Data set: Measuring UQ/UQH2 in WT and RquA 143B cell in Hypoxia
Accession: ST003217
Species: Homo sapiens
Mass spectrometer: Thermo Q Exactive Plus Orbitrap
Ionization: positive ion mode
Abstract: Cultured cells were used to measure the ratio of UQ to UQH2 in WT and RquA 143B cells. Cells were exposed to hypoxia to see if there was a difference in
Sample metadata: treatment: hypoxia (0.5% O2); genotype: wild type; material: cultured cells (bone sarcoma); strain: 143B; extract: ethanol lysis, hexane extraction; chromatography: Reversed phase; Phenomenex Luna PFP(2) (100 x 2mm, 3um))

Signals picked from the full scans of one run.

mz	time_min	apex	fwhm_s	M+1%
804.466	9.74	1.4e5	2	-
848.007	9.74	1.1e5	2	-
878.024	9.74	1.1e5	1	-
824.487	9.74	9.4e4	0	-
919.490	9.74	7.5e4	2	-
737.568	9.74	5.8e4	3	-
709.552	9.74	5.6e4	6	-
753.043	9.74	5.2e4	3	-
843.689	9.74	1.6e5	2	-
897.500	9.74	1.2e5	2	-
838.997	9.74	1.2e5	1	-
896.495	9.74	1.1e5	1	-
884.022	9.74	8.5e4	1	-
931.504	9.74	5.6e4	1	-
943.482	9.74	1.1e5	2	-
867.016	9.74	9.1e4	1	-
766.061	9.74	8.5e4	2	-
823.084	9.74	5.4e4	1	-
751.522	9.75	1.4e5	2	-
895.496	9.75	1.2e5	1	-
804.074	9.75	1.1e5	2	-
864.009	9.75	9.9e4	1	-
880.025	9.75	8.4e4	1	-
882.015	9.75	8.1e4	1	-
846.016	9.75	7.2e4	1	-
843.006	9.75	6.4e4	1	-
946.500	9.75	6.3e4	1	-
661.884	9.75	5.5e4	4	-
659.875	9.75	4.0e4	1	-
863.665	9.75	1.6e5	1	81
613.617	9.75	1.5e5	2	-
717.571	9.75	9.5e4	5	-
764.039	9.75	4.8e4	1	-
628.626	9.75	4.7e4	3	-
600.606	9.75	3.8e4	1	-
777.648	9.75	1.3e5	5	-
892.538	9.75	1.3e5	1	-
794.065	9.75	1.0e5	2	-
767.053	9.75	9.4e4	2	-
824.477	9.75	7.0e4	1	-
785.040	9.75	6.7e4	1	-
913.522	9.75	6.5e4	1	-
605.824	9.75	5.0e4	3	64
745.048	9.75	4.6e4	2	-
703.481	9.75	4.0e4	1	-
617.641	9.75	3.8e4	2	-
886.506	9.75	1.0e5	1	-
660.880	9.75	9.9e4	4	82
941.477	9.75	9.3e4	1	-
942.467	9.75	8.3e4	1	-
660.383	9.75	6.7e4	8	-
898.017	9.75	5.7e4	1	-
662.388	9.75	4.2e4	0	-
656.565	9.75	3.8e4	3	-
787.070	9.75	1.1e5	1	-
839.661	9.75	8.2e4	2	-
853.013	9.75	6.9e4	1	-
865.653	9.75	5.2e4	4	-
874.495	9.76	1.0e5	2	-
729.597	9.76	9.1e4	9	-
678.541	9.76	3.5e4	6	-
802.661	9.76	1.6e5	6	-
877.533	9.76	7.6e4	2	-
606.327	9.76	5.2e4	3	-
723.519	9.76	6.7e4	1	-
633.644	9.76	4.2e4	2	59
846.012	9.76	4.0e4	2	-
832.599	9.76	9.5e4	3	-
888.664	9.76	5.7e4	2	-
764.620	9.77	1.2e5	13	-
870.515	9.77	6.3e4	2	-
833.590	9.77	4.1e4	1	-
850.499	9.77	6.7e4	1	72
810.073	9.77	6.4e4	2	-
771.042	9.77	3.4e4	2	-
903.544	9.77	4.5e4	2	-
651.898	9.77	4.3e4	2	72
812.078	9.77	3.5e4	1	-
790.056	9.77	6.7e4	2	-
743.565	9.77	6.7e4	1	-
869.511	9.77	4.7e4	2	-
793.057	9.77	4.5e4	1	-
883.504	9.77	4.5e4	2	-
784.050	9.77	4.0e4	1	-
600.509	9.78	7.7e4	8	-
860.506	9.78	7.0e4	4	-
807.081	9.78	6.2e4	2	-
786.055	9.78	5.0e4	1	-
777.539	9.78	4.3e4	1	-
703.482	9.78	3.8e4	6	-
773.063	9.78	6.0e4	2	-
765.063	9.78	3.4e4	2	-
840.556	9.78	4.6e4	4	-
800.071	9.78	4.3e4	1	-
737.576	9.78	4.3e4	4	-
805.064	9.78	3.5e4	1	-
912.517	9.78	3.4e4	3	-
651.396	9.78	3.4e4	4	-
839.672	9.79	4.6e4	2	-
886.541	9.79	7.0e4	2	-
775.041	9.79	5.5e4	1	-
887.555	9.79	7.4e4	2	-
855.498	9.79	4.0e4	2	-
605.332	9.79	3.4e4	1	-
613.618	9.79	8.5e4	2	-
851.669	9.80	5.7e4	2	-
880.515	9.80	4.8e4	1	-
803.641	9.80	3.8e4	1	-
731.594	9.80	5.7e4	2	-
829.701	9.80	3.5e4	4	-
791.029	9.80	3.3e4	1	-
743.565	9.80	4.5e4	4	-
846.641	9.80	3.9e4	1	52
850.659	9.81	9.2e4	7	-
881.509	9.81	5.8e4	4	-
631.552	9.81	3.5e4	1	-
844.468	9.81	3.5e4	1	-
887.569	9.81	8.3e4	7	-
751.544	9.81	5.8e4	2	-
731.585	9.81	4.1e4	2	-
630.635	9.82	5.2e4	6	32
941.485	9.82	4.5e4	10	-
659.376	9.82	7.9e4	7	-
828.675	9.82	4.3e4	2	-
874.497	9.82	3.6e4	2	-
774.058	9.82	3.5e4	2	-
833.596	9.82	3.4e4	1	-
702.537	9.82	3.7e4	4	-
851.487	9.82	6.9e4	9	-
717.552	9.82	5.9e4	3	-
877.504	9.83	6.1e4	9	-
728.556	9.83	5.8e4	4	-
777.663	9.83	6.9e4	2	-
848.473	9.83	4.5e4	5	-
631.565	9.83	3.7e4	10	-
853.476	9.83	6.0e4	5	-
844.458	9.83	4.0e4	1	-
803.649	9.83	3.4e4	3	-
659.879	9.84	6.3e4	8	-
856.421	9.84	5.7e4	6	64
851.664	9.84	4.4e4	6	-
858.452	9.84	3.5e4	7	-
830.438	9.84	3.5e4	3	-
838.628	9.84	9.5e4	4	-
793.475	9.84	3.3e4	3	-
864.494	9.85	4.5e4	8	-
824.464	9.85	3.7e4	5	-
838.433	9.85	3.6e4	4	-
903.578	9.85	3.4e4	1	-
876.495	9.86	9.7e4	11	-
939.469	9.86	4.0e4	8	-
850.485	9.86	1.2e5	9	-
795.464	9.86	5.9e4	3	-
777.640	9.86	4.7e4	1	-
902.528	9.86	3.3e4	3	-
864.647	9.87	5.0e4	3	-
903.573	9.87	3.8e4	5	-
825.659	9.88	6.9e4	2	-
777.662	9.88	5.5e4	2	-
853.476	9.88	5.0e4	6	-
861.514	9.88	3.8e4	5	-
825.648	9.90	7.4e4	2	-
717.546	9.90	6.6e4	2	-
888.517	9.91	4.3e4	5	-
864.673	9.91	5.6e4	1	-
840.553	9.91	4.5e4	2	-
828.665	9.92	3.5e4	1	-
728.544	9.92	5.6e4	3	-
777.640	9.92	5.0e4	3	-
843.685	9.93	6.3e4	4	-
743.572	9.94	3.8e4	6	-
861.516	9.94	4.5e4	1	-
877.500	9.94	3.6e4	1	-
888.523	9.95	4.2e4	1	-
850.645	9.95	7.5e4	3	-
889.540	9.95	3.5e4	4	-
765.533	9.95	5.0e4	2	-
903.574	9.95	3.5e4	1	-
888.510	9.96	3.9e4	3	-
840.575	9.96	4.2e4	2	-
631.567	9.96	3.7e4	2	-
828.681	9.96	3.4e4	1	-
802.659	9.97	1.0e5	1	-
851.658	9.97	3.9e4	2	-
852.472	9.98	3.4e4	1	-
876.487	9.98	3.7e4	1	-
631.567	9.98	3.6e4	1	-
